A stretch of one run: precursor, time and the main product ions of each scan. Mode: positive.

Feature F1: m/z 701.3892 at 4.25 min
1. 701.3906,100

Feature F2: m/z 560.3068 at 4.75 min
1. 144.0751,6
2. 177.1109,6
3. 557.8105,5
4. 558.3048,6
5. 560.3076,100

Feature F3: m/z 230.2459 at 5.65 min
1. 186.2211,11
2. 230.2457,100

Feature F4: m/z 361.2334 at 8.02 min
1. 248.0976,4
2. 254.2459,14
3. 361.2332,100

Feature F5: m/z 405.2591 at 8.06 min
1. 171.0588,5
2. 254.2469,23
3. 405.2590,100

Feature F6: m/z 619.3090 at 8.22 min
1. 499.3571,6
2. 617.3686,5
3. 619.3086,100

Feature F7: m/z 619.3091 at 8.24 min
1. 499.3628,10
2. 500.3625,3
3. 501.3814,2
4. 539.3521,7
5. 619.3093,100

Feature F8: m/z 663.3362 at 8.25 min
1. 543.3823,6
2. 663.3347,100

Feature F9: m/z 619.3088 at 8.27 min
1. 499.3582,7
2. 500.3743,3
3. 619.3093,100

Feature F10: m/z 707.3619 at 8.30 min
1. 144.0795,4
2. 587.3979,4
3. 605.4223,4
4. 606.4295,4
5. 607.4282,3
6. 707.3620,100

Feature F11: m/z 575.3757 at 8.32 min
1. 575.3765,100

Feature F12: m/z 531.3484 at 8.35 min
1. 531.3492,100

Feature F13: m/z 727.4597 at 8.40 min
1. 727.4606,100

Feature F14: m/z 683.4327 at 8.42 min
1. 683.4322,100

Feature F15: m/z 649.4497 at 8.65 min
1. 649.4488,100

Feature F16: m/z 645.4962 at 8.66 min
1. 133.0857,100
2. 169.1962,30
3. 177.1120,81
4. 257.2474,28
5. 301.2705,26
6. 627.4669,31

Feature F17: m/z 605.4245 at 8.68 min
1. 605.4236,100

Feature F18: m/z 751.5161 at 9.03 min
1. 133.0867,5
2. 751.5157,100

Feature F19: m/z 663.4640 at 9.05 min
1. 663.4648,100

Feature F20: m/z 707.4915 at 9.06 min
1. 707.4914,100

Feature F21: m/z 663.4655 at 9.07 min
1. 663.4672,100

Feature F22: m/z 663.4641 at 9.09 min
1. 662.4207,1
2. 663.4641,100

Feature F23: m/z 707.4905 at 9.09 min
1. 707.4878,100

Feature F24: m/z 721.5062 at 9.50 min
1. 719.4507,6
2. 721.5046,100

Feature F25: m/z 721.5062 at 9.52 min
1. 721.5042,100

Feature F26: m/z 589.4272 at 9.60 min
1. 587.3773,1
2. 589.4270,100

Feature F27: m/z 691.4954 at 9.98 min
1. 691.4952,100

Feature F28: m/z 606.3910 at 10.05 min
1. 177.1092,4
2. 603.4431,100
3. 604.4456,75
4. 606.3914,40

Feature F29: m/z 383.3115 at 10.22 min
1. 368.3872,4
2. 383.3120,100

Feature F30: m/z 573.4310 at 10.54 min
1. 573.4321,100

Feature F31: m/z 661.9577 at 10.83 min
1. 133.0875,41
2. 144.0754,100
3. 155.0974,26
4. 166.0906,26
5. 177.1105,77
6. 221.1398,34
7. 377.2101,25
8. 659.4745,26

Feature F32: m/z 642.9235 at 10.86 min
1. 133.0864,14
2. 144.0755,15
3. 166.0877,12
4. 177.1102,12
5. 642.9245,100

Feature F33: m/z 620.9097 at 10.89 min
1. 133.0825,7
2. 144.0766,9
3. 166.0884,8
4. 177.1087,12
5. 377.2105,7
6. 421.2456,7
7. 620.9095,100

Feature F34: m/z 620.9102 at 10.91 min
1. 166.0930,18
2. 620.9087,100

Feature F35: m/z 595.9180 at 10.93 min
1. 133.0858,72
2. 144.0749,76
3. 166.0896,50
4. 177.1127,100
5. 333.1867,59
6. 377.2163,56

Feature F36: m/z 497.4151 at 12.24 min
1. 494.5654,6
2. 495.5678,3
3. 497.4143,100

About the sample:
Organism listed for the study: Homo sapiens
Mass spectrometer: maXis
Sample: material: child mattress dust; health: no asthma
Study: Mattress Dust
